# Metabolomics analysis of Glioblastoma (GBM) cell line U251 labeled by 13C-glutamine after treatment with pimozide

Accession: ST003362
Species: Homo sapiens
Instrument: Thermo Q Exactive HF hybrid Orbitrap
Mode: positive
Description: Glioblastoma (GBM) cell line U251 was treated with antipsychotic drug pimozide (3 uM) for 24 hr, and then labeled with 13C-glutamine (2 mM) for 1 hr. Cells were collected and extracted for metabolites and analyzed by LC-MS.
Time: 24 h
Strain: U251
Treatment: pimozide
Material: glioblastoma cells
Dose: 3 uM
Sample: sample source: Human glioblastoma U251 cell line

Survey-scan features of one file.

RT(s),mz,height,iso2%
92,203.223,1.4e6,-
92,116.070,1.8e7,-
92,121.087,8.4e6,-
92,153.077,7.8e6,-
92,194.104,7.6e6,-
92,198.087,5.4e6,-
92,60.044,5.3e6,-
92,133.059,4.3e6,-
92,98.984,3.6e6,-
92,189.087,3.4e6,-
92,178.992,3.3e6,10
92,183.006,3.2e6,-
92,192.032,2.5e6,-
92,273.167,2.2e6,-
92,162.076,1.9e6,-
92,132.077,5.8e7,-
92,104.107,4.3e6,-
92,212.043,2.3e6,-
92,120.065,2.0e6,-
92,135.066,5.2e6,-
92,152.093,6.7e6,-
92,84.081,4.2e6,-
93,265.111,1.3e7,4
93,129.066,2.2e6,-
93,193.120,1.9e6,-
93,164.037,5.8e6,4
93,146.027,4.7e6,5
93,100.021,1.5e6,-
93,324.058,2.3e7,2
93,346.040,5.7e6,-
93,112.050,1.9e6,-
93,206.102,1.5e6,-
93,90.976,1.3e6,-
93,368.022,1.3e6,-
93,216.098,4.8e6,-
93,156.102,1.8e6,-
93,128.070,1.5e6,-
94,131.118,2.5e7,10
94,126.066,6.3e6,-
94,114.091,6.1e6,10
94,171.076,2.3e6,-
94,428.036,3.0e7,3
94,450.018,9.1e6,3
94,472.000,2.5e6,-
95,274.187,2.5e6,-
95,258.110,2.1e6,-
95,173.092,2.9e6,-
95,306.129,1.5e6,-
96,222.112,1.4e6,7
96,219.097,5.9e6,-
96,80.948,1.6e6,-
97,187.107,1.7e6,-
97,148.060,5.2e6,-
97,192.024,2.8e6,-
97,155.072,3.5e7,-
97,170.063,9.6e6,4
97,106.050,1.4e6,-
98,309.137,2.6e8,4
98,188.074,4.3e7,4
98,122.071,4.3e6,-
98,185.128,1.2e7,-
98,369.249,6.3e6,2
98,100.075,2.7e6,-
98,146.117,2.5e7,15
98,192.032,2.2e7,4
98,228.098,8.8e6,-
98,214.064,8.7e6,5
98,287.244,3.9e6,-
98,235.996,1.9e6,-
98,214.014,1.8e6,-
98,285.155,3.1e6,-
98,243.157,2.1e6,-
98,162.050,2.0e6,-
98,205.118,1.7e6,-
98,255.097,6.8e6,-
98,163.053,2.7e6,-
98,229.118,1.3e7,-
98,194.048,8.5e6,-
98,266.074,3.8e6,-
98,245.113,3.6e6,-
98,176.037,3.3e6,-
98,287.136,1.4e6,-
99,118.086,6.8e8,-
99,72.081,1.7e8,-
99,160.133,1.6e7,-
99,348.069,1.3e7,-
99,487.178,1.3e7,-
99,79.021,1.1e7,-
99,277.102,5.6e6,-
99,219.134,4.8e6,-
99,224.128,3.9e6,-
99,686.094,3.6e6,-
99,189.087,3.4e6,-
99,119.083,2.4e6,-
99,444.031,1.8e6,-
99,371.112,1.7e6,-
99,191.048,1.7e6,-
99,211.069,1.6e6,-
99,744.078,1.5e6,-
99,260.196,1.4e6,-
99,301.169,1.3e6,-
99,372.544,1.3e6,-
99,204.123,1.6e8,6
99,244.092,3.4e7,-
99,112.050,3.2e7,-
99,664.114,3.1e7,6
99,167.092,3.0e7,-
99,146.092,2.8e7,2
99,130.086,1.8e7,-
99,157.097,1.7e7,-
99,136.062,1.1e7,-
99,162.114,7.8e6,-
99,158.117,5.4e6,-
99,141.066,5.4e6,-
99,178.086,4.7e6,-
99,246.144,3.4e6,-
99,233.113,3.1e6,-
99,156.102,2.4e6,-
99,361.183,2.2e6,-
99,203.139,2.2e6,-
99,186.112,2.1e6,-
99,176.055,1.8e6,-
99,551.176,1.6e6,-
99,471.183,1.6e6,-
99,164.037,1.5e6,-
99,189.123,1.5e6,-
99,329.145,1.4e6,-
99,231.097,1.3e6,-
99,146.027,1.4e8,4
99,332.561,2.8e7,-
99,100.021,7.0e6,-
99,256.086,3.0e6,-
99,150.058,1.6e8,4
99,133.032,3.6e7,5
99,168.065,4.6e6,-
99,104.053,7.2e6,-
99,102.055,2.0e6,-
99,242.641,2.7e6,-
99,288.203,1.6e6,-
99,308.090,2.8e8,4
99,313.107,2.0e8,4
99,335.089,2.4e7,4
99,148.042,1.6e7,-
99,620.189,9.7e6,12
99,615.172,7.3e6,15
99,312.104,6.9e6,-
99,311.102,6.8e6,-
99,625.206,3.5e6,7
99,642.171,3.0e6,-
99,77.646,2.6e6,-
99,637.154,2.2e6,-
99,179.048,2.1e6,-
100,330.072,3.3e7,5
100,346.046,4.0e6,-
100,351.063,2.8e6,-
100,184.073,1.7e6,-
100,121.087,2.2e6,-
100,215.125,1.6e6,-
100,258.109,3.9e6,-
100,352.054,3.1e6,-
100,357.071,2.1e6,-
100,194.117,1.8e6,-
100,156.138,1.5e6,-
100,129.066,1.3e6,-
101,132.077,1.5e7,-
101,241.079,4.9e6,-
101,219.097,3.8e6,-
101,102.091,1.8e6,-
104,136.073,4.0e6,-
104,80.948,1.5e6,-
104,227.175,9.3e6,1
104,114.091,3.3e8,-
105,123.055,1.1e7,-
116,300.201,1.3e6,-
120,239.149,1.8e6,2
123,130.159,4.5e6,-
125,195.122,3.1e6,-
127,79.021,2.8e6,-
130,146.092,1.3e6,-
132,387.192,1.5e6,3
132,151.096,2.4e6,-
132,149.023,2.2e6,-
132,173.078,2.5e6,-
133,130.159,4.3e6,-
134,123.055,2.7e7,-
134,150.058,7.5e6,5
134,133.032,1.8e6,5
136,226.180,5.6e6,1
136,244.190,8.6e6,-
136,266.172,4.3e6,2
141,61.028,2.3e6,-
142,204.123,7.7e6,-
142,146.027,6.4e6,-
144,129.052,2.0e6,-
144,212.164,1.6e6,-
144,230.175,1.6e6,-
145,246.170,3.5e6,1
146,198.149,2.9e6,-
146,216.159,2.1e6,-
146,238.141,2.1e6,-
